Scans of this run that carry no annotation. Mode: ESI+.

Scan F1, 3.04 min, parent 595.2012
59.0631 (19), 280.2430 (1), 317.1141 (5), 317.1305 (4), 391.3582 (1), 405.3716 (3), 524.4524 (3), 535.3788 (3), 542.4578 (12), 554.2602 (4), 560.4635 (14), 560.4819 (10), 577.4774 (12), 578.4646 (6), 578.4882 (9), 595.2034 (100)

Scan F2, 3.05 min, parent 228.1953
55.0582 (6), 67.0554 (9), 69.0737 (4), 79.0542 (5), 81.0704 (9), 83.0857 (6), 93.0708 (3), 95.0862 (21), 97.1009 (5), 109.1014 (14), 119.0868 (4), 133.1012 (9), 147.1188 (4), 151.1485 (4), 175.1464 (34), 193.1564 (30), 211.1685 (18), 228.1938 (100)

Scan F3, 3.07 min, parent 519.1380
87.0561 (5), 239.1572 (18), 281.0531 (100), 442.3241 (36), 460.2458 (24), 519.1387 (26)

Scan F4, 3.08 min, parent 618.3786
88.1139 (100), 184.0776 (11), 263.1213 (9), 337.2347 (22), 338.2335 (17), 339.2548 (56), 441.3006 (17), 531.2603 (24)

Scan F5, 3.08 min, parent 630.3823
100.1140 (28), 119.0952 (9), 281.2466 (18), 397.2035 (16), 531.2740 (100), 570.3901 (19)

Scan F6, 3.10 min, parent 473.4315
59.0623 (24), 88.0739 (2), 88.1123 (70), 220.1828 (3), 301.1367 (3), 413.2561 (10), 420.3888 (4), 420.4098 (2), 438.3856 (3), 456.3298 (9), 471.7518 (3), 473.4304 (100)

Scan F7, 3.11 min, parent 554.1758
207.0319 (9), 223.0637 (19), 266.9985 (14), 281.0500 (17), 297.0815 (5), 341.0187 (3), 355.0691 (53), 371.1012 (100), 519.1349 (6), 537.1491 (11), 554.1775 (30)

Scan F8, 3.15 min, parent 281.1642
122.0312 (6), 123.0329 (6), 149.0226 (67), 150.0272 (95), 151.0277 (100), 205.0804 (7), 206.0888 (11), 207.0933 (29), 245.2265 (5), 281.1638 (47)

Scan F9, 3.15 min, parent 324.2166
149.0233 (28), 155.0854 (3), 181.0943 (2), 205.0848 (27), 223.1183 (8), 279.1552 (47), 282.1840 (3), 289.2239 (3), 306.2172 (5), 324.2199 (100)

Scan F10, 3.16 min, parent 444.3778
59.0627 (24), 309.2119 (15), 310.2133 (26), 324.2354 (12), 345.2846 (5), 363.2855 (10), 383.2650 (4), 384.2528 (9), 384.2770 (5), 391.3135 (4), 395.3230 (8), 409.2588 (3), 409.3516 (6), 409.3736 (10), 427.3195 (7), 427.3506 (9), 427.3762 (6), 444.3776 (100)

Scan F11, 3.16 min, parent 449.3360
59.0636 (34), 104.9952 (11), 137.0152 (5), 307.2455 (8), 367.2831 (100), 389.2564 (31), 389.2809 (9), 414.3456 (13), 431.3436 (5)

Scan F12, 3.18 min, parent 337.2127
59.0628 (100), 279.0895 (7), 337.2147 (77)

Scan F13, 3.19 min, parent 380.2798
84.0849 (6), 88.1189 (3), 102.1276 (100), 149.0247 (14), 205.0915 (6), 251.0342 (4), 251.0535 (5), 338.2719 (5), 339.1960 (5), 362.3037 (9), 363.2557 (15), 363.2719 (3), 363.3049 (14), 363.3372 (3), 380.2761 (38)

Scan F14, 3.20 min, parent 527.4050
59.0643 (36), 416.0358 (95), 426.2937 (24), 465.2610 (100), 467.2191 (75), 467.2578 (88), 518.8778 (79)

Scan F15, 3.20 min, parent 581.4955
59.0707 (4), 133.0941 (2), 297.1123 (7), 301.1341 (11), 301.1523 (7), 302.1483 (71), 302.2027 (10), 303.1538 (20), 356.0776 (7), 546.4634 (27), 564.4738 (9), 581.5024 (100)

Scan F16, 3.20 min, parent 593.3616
251.0495 (4), 279.2225 (4), 279.2372 (3), 280.2306 (7), 307.1122 (2), 339.2297 (2), 363.1715 (22), 404.3488 (2), 419.2289 (8), 419.2465 (6), 475.2787 (3), 557.4475 (4), 558.4576 (37), 561.4431 (2), 575.4696 (4), 576.4668 (29), 576.4937 (2), 593.3655 (100)

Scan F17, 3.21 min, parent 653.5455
59.0624 (5), 59.0686 (2), 368.2840 (6), 400.3041 (9), 401.2923 (5), 593.4348 (4), 637.2894 (2), 637.3262 (7), 653.5439 (100)

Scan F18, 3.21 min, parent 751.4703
219.1729 (10), 367.2635 (3), 407.2346 (2), 407.3215 (6), 442.1924 (7), 510.1900 (6), 622.3193 (3), 630.4662 (3), 631.4806 (5), 689.5007 (9), 690.4910 (5), 691.3731 (3), 691.4232 (5), 691.4943 (21), 691.5177 (5), 691.5402 (3), 734.4768 (3), 751.4651 (100)

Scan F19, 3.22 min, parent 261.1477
55.0575 (16), 98.9758 (95), 99.9789 (100), 139.9990 (13), 159.0294 (27), 160.0385 (27), 244.1155 (83)

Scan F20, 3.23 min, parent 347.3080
57.0717 (5), 59.0613 (8), 98.9842 (10), 110.1024 (10), 254.2546 (10), 255.2586 (55), 303.0229 (17), 306.2747 (6), 327.2892 (36), 329.2908 (100), 329.3080 (45), 330.0040 (24)

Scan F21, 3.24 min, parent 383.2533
301.1385 (6), 323.2260 (100), 324.2329 (3), 383.2544 (80)

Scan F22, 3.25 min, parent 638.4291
59.0628 (10), 338.0235 (1), 394.0736 (1), 394.0913 (1), 526.2025 (6), 527.0102 (1), 543.0536 (2), 582.2195 (1), 582.2460 (6), 582.2738 (2), 603.4396 (1), 603.4944 (2), 621.3132 (6), 621.3480 (2), 638.4302 (100)

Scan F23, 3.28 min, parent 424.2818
237.1491 (15), 266.1515 (5), 323.2257 (100), 364.2497 (7), 383.2484 (13), 424.2826 (33)

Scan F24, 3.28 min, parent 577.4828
279.2229 (2), 291.2288 (2), 293.2419 (2), 333.2836 (3), 403.3577 (4), 405.3769 (10), 419.3958 (5), 447.3322 (3), 449.3691 (9), 475.3674 (3), 477.3858 (2), 519.3455 (3), 519.3701 (3), 523.4471 (5), 531.4875 (3), 541.4647 (2), 559.4672 (52), 577.4758 (100)

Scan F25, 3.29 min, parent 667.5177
301.1450 (2), 301.1646 (2), 309.2115 (19), 323.2247 (43), 329.2236 (2), 371.3097 (3), 372.3148 (2), 383.2444 (3), 383.2572 (5), 607.4122 (10), 607.4419 (2), 607.4930 (52), 667.5107 (100)

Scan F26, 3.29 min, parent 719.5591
184.0747 (22), 329.2438 (18), 392.2832 (11), 413.2497 (23), 413.2703 (60), 599.4717 (10), 659.2704 (46), 659.2979 (31), 659.5176 (7), 675.4928 (15), 719.5493 (100)

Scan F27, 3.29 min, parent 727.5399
309.2116 (16), 323.2145 (4), 323.2279 (19), 383.2429 (7), 383.2616 (4), 443.2727 (21), 607.4758 (9), 607.4999 (26), 607.5342 (6), 664.4299 (13), 667.3482 (8), 667.4503 (4), 667.5098 (100), 667.5768 (7), 689.5117 (4), 709.4258 (4), 710.4309 (4), 727.5344 (47)

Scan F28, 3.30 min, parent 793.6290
220.1689 (7), 221.1764 (29), 222.1795 (6), 248.1611 (3), 250.1803 (32), 266.1727 (14), 294.1638 (6), 362.2954 (11), 362.3118 (8), 408.3091 (95), 487.2178 (4), 711.4891 (5), 730.4468 (5), 733.4561 (3), 775.5659 (7), 793.6234 (100)

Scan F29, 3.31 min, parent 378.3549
89.0641 (9), 100.1160 (9), 151.0984 (24), 256.9696 (5), 257.9638 (6), 337.2718 (5), 361.2303 (4), 361.3333 (100), 378.3567 (32)

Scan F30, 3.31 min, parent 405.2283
95.0881 (3), 184.0788 (4), 246.2020 (3), 323.2269 (62), 341.2388 (3), 345.2198 (17), 364.2579 (16), 370.2551 (3), 370.3210 (6), 405.2303 (100)

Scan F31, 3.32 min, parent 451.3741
59.0622 (7), 60.0800 (1), 173.0802 (2), 207.1329 (1), 377.3362 (2), 391.2557 (2), 393.3048 (5), 416.3503 (3), 433.3420 (1), 433.3716 (11), 451.3736 (100)

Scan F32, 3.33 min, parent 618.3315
88.1134 (2), 337.2173 (3), 337.2419 (2), 338.2276 (2), 338.2445 (1), 340.2501 (2), 441.3275 (1), 618.3347 (100)

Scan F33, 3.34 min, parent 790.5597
177.0827 (1), 177.0942 (1), 184.0733 (11), 772.5230 (4), 772.5540 (11), 790.5600 (100)

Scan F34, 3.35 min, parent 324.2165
67.0583 (2), 95.0881 (1), 149.0230 (39), 205.0837 (17), 223.1041 (9), 240.1286 (3), 241.1215 (2), 279.1597 (39), 324.2166 (100)

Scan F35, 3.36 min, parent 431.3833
59.0611 (7), 109.0999 (2), 133.0608 (4), 165.0870 (16), 396.3616 (8), 415.2178 (5), 431.3811 (100)

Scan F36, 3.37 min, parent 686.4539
149.0236 (29), 167.0320 (6), 205.0854 (12), 221.1780 (3), 261.1519 (3), 279.1564 (39), 296.2889 (5), 391.2829 (100), 408.3139 (11), 686.4445 (23)

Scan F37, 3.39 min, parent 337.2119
59.0627 (100), 279.0946 (6), 337.2164 (56)

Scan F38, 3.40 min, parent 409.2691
149.0227 (79), 150.0247 (41), 167.0341 (16), 168.0401 (6), 172.1086 (3), 261.1460 (6), 279.1665 (3), 280.1557 (14), 349.2438 (28), 391.2813 (7), 391.3534 (5), 392.2881 (100), 409.2731 (76)

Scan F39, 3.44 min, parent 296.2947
149.0229 (100), 205.0852 (24), 279.1590 (28), 296.2935 (13)

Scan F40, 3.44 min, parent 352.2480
74.0985 (100), 88.1149 (5), 335.2939 (27), 335.3087 (22)

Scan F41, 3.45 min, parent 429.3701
59.0624 (54), 81.0676 (2), 149.1399 (3), 165.0929 (17), 362.3050 (7), 371.1581 (2), 376.3740 (4), 380.3108 (4), 394.3490 (4), 411.3738 (13), 412.3439 (3), 412.3746 (11), 429.3756 (100)

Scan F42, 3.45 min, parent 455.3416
59.0618 (3), 301.1509 (3), 414.2705 (100), 455.3475 (29)

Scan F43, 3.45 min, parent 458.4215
59.0624 (9), 88.1118 (61), 171.0325 (4), 315.1907 (8), 321.2769 (4), 359.3197 (5), 381.3417 (6), 391.3082 (6), 391.3640 (13), 395.3861 (6), 409.3403 (18), 409.3581 (8), 423.3237 (11), 423.3713 (17), 423.3876 (17), 441.3244 (29), 441.3756 (16), 458.4182 (100)

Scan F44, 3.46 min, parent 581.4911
59.0649 (6), 301.1385 (19), 301.1565 (4), 302.1386 (9), 302.1483 (24), 303.1501 (28), 527.4863 (5), 528.4592 (5), 545.4882 (15), 545.5130 (11), 581.4965 (100)

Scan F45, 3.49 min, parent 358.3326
57.0721 (6), 88.1115 (6), 109.1031 (9), 177.1301 (7), 207.2103 (6), 256.9698 (48), 263.2637 (9), 273.2560 (8), 291.2834 (8), 309.2663 (14), 309.2865 (18), 323.3017 (12), 323.3413 (10), 341.0930 (100), 341.2707 (15), 341.2935 (10), 341.3153 (40), 358.3283 (10)

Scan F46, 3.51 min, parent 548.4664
119.0843 (17), 133.0638 (3), 251.1975 (13), 263.1297 (6), 279.2263 (8), 279.2411 (5), 307.1175 (5), 397.1985 (7), 411.1899 (9), 419.3297 (4), 433.3243 (4), 489.2405 (5), 495.4276 (3), 531.2753 (100), 531.4374 (43), 548.4588 (44)

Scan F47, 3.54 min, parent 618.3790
60.0663 (1), 88.1122 (10), 119.0845 (2), 133.0615 (1), 283.0389 (1), 340.3241 (3), 340.3463 (2), 397.1880 (2), 441.3158 (10), 441.3393 (2), 455.3415 (3), 477.4094 (2), 531.2830 (3), 601.3354 (2), 601.4046 (2), 609.9199 (3), 618.3854 (100)

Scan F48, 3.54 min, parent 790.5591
184.0719 (13), 650.4338 (1), 690.4730 (1), 772.5432 (16), 790.5582 (100)

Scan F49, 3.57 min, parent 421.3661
143.1147 (58), 143.1525 (16), 143.1576 (28), 149.0253 (16), 256.9955 (32), 300.9885 (41), 338.1872 (25), 338.9663 (25), 339.1976 (25), 361.1592 (100), 361.2717 (26), 361.3120 (13), 386.1216 (13), 386.3213 (46), 389.3059 (53), 403.3610 (76), 403.3892 (34), 404.3508 (14)

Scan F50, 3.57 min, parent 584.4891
88.1145 (30), 89.0661 (26), 125.0921 (15), 194.0806 (18), 285.1896 (22), 301.1372 (23), 391.3616 (13), 499.4017 (49), 513.4593 (22), 531.4799 (45), 549.4281 (13), 549.4561 (100), 549.4954 (15), 566.3928 (78), 566.4430 (23), 567.3201 (23), 567.4341 (60), 567.4705 (50)

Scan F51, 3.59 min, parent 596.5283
263.2425 (3), 401.3428 (4), 507.4546 (3), 525.4586 (7), 525.4774 (6), 543.4735 (37), 543.5135 (4), 561.4871 (100), 578.4776 (5), 579.4942 (62)

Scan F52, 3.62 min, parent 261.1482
98.9749 (100), 99.9781 (36), 140.0066 (15), 141.0048 (31), 141.0362 (13), 149.1298 (18), 158.9957 (41), 159.0288 (35), 160.0000 (26), 160.0336 (30), 200.0225 (17), 200.0584 (14), 201.0275 (14), 201.0688 (18), 208.1371 (14), 220.0532 (14), 220.1112 (18), 226.1690 (32)

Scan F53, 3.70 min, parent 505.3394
59.0635 (15), 89.0577 (3), 115.0810 (2), 133.0895 (7), 149.0312 (1), 327.3147 (4), 328.2968 (1), 362.2285 (3), 400.9646 (1), 417.3368 (3), 470.3444 (9), 470.3708 (12), 487.4127 (1), 487.4337 (6), 496.8745 (9), 496.9000 (1), 505.3426 (100)

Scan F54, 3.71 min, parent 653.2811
329.0937 (3), 352.9960 (1), 375.3192 (1), 409.0605 (2), 409.0725 (1), 413.2953 (1), 485.0869 (2), 541.1514 (12), 580.2615 (2), 593.3632 (1), 597.2178 (26), 636.3215 (2), 636.3574 (1), 653.2821 (100)

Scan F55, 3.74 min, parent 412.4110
88.1148 (7), 135.1187 (5), 149.1290 (6), 193.1932 (5), 209.1912 (6), 359.3323 (4), 377.3323 (13), 394.3791 (6), 395.3284 (4), 395.3485 (7), 395.3872 (100)

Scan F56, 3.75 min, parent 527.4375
59.0627 (29), 59.0670 (18), 133.0852 (25), 177.1100 (50), 341.3394 (26), 397.2320 (75), 413.2473 (29), 460.3914 (51), 467.3359 (10), 503.3064 (21), 509.3756 (21), 509.4282 (64), 518.8835 (100), 518.8965 (32), 518.9066 (42)

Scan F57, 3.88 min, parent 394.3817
59.0635 (15), 71.0873 (13), 72.0905 (7), 116.1431 (9), 149.0219 (76), 150.0252 (69), 151.0278 (100), 152.0314 (41), 167.0313 (7), 169.0352 (18), 170.0414 (12), 195.1180 (9), 281.1599 (18), 282.1664 (23), 352.9875 (16), 362.3216 (7), 376.2622 (7), 377.3324 (39)

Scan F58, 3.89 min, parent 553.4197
59.0613 (9), 163.1217 (2), 255.2271 (2), 413.2654 (2), 433.2569 (3), 478.3492 (2), 489.4646 (5), 493.3584 (3), 499.4571 (4), 500.4386 (2), 500.4702 (2), 517.4551 (3), 517.4768 (5), 535.4231 (2), 535.4688 (2), 536.4396 (3), 536.4916 (2), 553.4230 (100)

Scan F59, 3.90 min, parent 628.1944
207.0312 (7), 223.0633 (25), 241.0744 (4), 266.9984 (17), 281.0509 (18), 297.0819 (8), 341.0174 (17), 355.0704 (84), 371.1014 (100), 429.0883 (16), 445.1199 (31), 593.1586 (9), 611.1698 (7), 628.1956 (70)

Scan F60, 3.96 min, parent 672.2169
59.0627 (11), 60.0659 (1), 184.0722 (2), 301.1367 (1), 302.1383 (1), 371.0985 (1), 393.2955 (7), 394.3018 (10), 547.0142 (1), 547.0345 (1), 559.0538 (1), 577.0764 (1), 612.4339 (2), 637.1727 (1), 655.2811 (1), 655.5000 (1), 670.0721 (1), 672.2217 (100)

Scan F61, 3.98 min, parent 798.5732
149.0228 (11), 167.0327 (4), 184.0730 (16), 279.1590 (5), 391.2839 (75), 408.3108 (3), 780.5492 (84), 798.5616 (100)

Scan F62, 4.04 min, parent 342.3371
177.1640 (3), 213.1913 (6), 289.2808 (3), 301.1418 (100), 307.2762 (3), 307.3011 (10), 325.3115 (46), 342.3367 (12)

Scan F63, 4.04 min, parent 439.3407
59.0640 (4), 88.1133 (5), 121.1023 (3), 155.0308 (6), 263.2353 (3), 281.2361 (2), 315.3132 (9), 323.2915 (2), 333.3084 (2), 351.3160 (14), 351.3438 (2), 375.3217 (11), 398.2759 (8), 398.3083 (5), 404.3705 (5), 407.3358 (12), 422.3445 (5), 439.3394 (100)

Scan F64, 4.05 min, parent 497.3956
59.0636 (26), 104.1135 (6), 184.0721 (23), 191.1806 (2), 261.0411 (2), 413.2728 (9), 415.2558 (9), 415.2723 (41), 461.4364 (13), 462.3914 (21), 462.4132 (16), 480.4146 (26), 497.3955 (100)

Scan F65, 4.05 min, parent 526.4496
88.1130 (51), 102.1306 (4), 327.1992 (4), 341.0210 (8), 413.2771 (6), 415.0485 (11), 459.3619 (6), 473.4338 (5), 491.4377 (21), 509.4078 (22), 509.4452 (16), 509.4787 (3), 524.7704 (6), 526.4455 (100)

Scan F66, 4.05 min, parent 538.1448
165.0903 (7), 207.0302 (34), 207.0403 (8), 223.0599 (92), 225.0447 (5), 281.0525 (100), 297.0841 (28), 299.0617 (18), 431.0643 (13), 521.1078 (81)

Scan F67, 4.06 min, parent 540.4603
191.1094 (46), 209.0318 (13), 235.0905 (10), 253.0965 (24), 253.1130 (60), 281.0420 (26), 283.0501 (37), 473.3856 (33), 487.3988 (19), 487.4543 (43), 491.4017 (10), 504.4449 (15), 505.3838 (15), 505.4099 (15), 505.4519 (20), 523.1341 (15), 523.3845 (60), 523.4128 (100)

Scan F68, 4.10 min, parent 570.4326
133.0660 (7), 177.0910 (61), 263.2404 (6), 371.2104 (16), 377.3379 (11), 400.9836 (10), 414.9731 (11), 489.4111 (11), 489.4472 (16), 489.4676 (40), 507.4729 (12), 517.4584 (28), 517.4940 (8), 535.4468 (11), 553.4297 (11), 553.4730 (20), 553.4971 (35), 570.4265 (100)

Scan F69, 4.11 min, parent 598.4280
102.1252 (2), 184.0868 (2), 263.2312 (3), 405.3748 (33), 527.4741 (3), 527.5090 (5), 545.4623 (4), 545.4910 (14), 545.5193 (8), 563.0585 (10), 563.4970 (17), 563.5228 (3), 581.3897 (3), 581.4407 (11), 581.5103 (36), 581.5478 (14), 596.5102 (2), 598.4289 (100)

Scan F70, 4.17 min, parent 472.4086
59.0627 (31), 102.1279 (100), 227.2011 (9), 345.3152 (8), 391.3200 (11), 405.3336 (9), 405.3729 (20), 409.4033 (28), 413.2668 (43), 413.2861 (11), 414.2719 (51), 423.3335 (16), 423.3542 (11), 437.4061 (47), 455.3049 (10), 455.3318 (9), 455.3719 (24), 455.4069 (9)

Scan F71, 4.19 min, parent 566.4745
88.1123 (10), 147.1171 (3), 177.1267 (4), 369.3520 (100), 566.4697 (96)

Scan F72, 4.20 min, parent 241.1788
98.9756 (100), 127.0883 (5), 128.0905 (5), 139.9997 (69), 158.9970 (12), 159.0339 (11), 180.8928 (3), 180.9778 (36), 181.0244 (10), 181.0636 (5), 199.1375 (8), 200.0248 (13), 200.0582 (17)

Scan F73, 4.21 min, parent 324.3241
69.0684 (1), 84.0854 (1), 86.0951 (1), 149.0232 (12), 205.0872 (5), 223.1130 (1), 240.1329 (1), 265.1284 (1), 265.1802 (1), 279.0991 (2), 279.1559 (13), 282.1913 (1), 282.2843 (2), 289.1527 (2), 307.1836 (1), 307.1944 (1), 307.2468 (3), 324.3257 (100)

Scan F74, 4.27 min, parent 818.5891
184.0728 (10), 635.4637 (1), 759.4625 (1), 800.5787 (18), 818.5877 (100)

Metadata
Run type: pooled QC
Method: positive mode QTOF lipidomics
Title: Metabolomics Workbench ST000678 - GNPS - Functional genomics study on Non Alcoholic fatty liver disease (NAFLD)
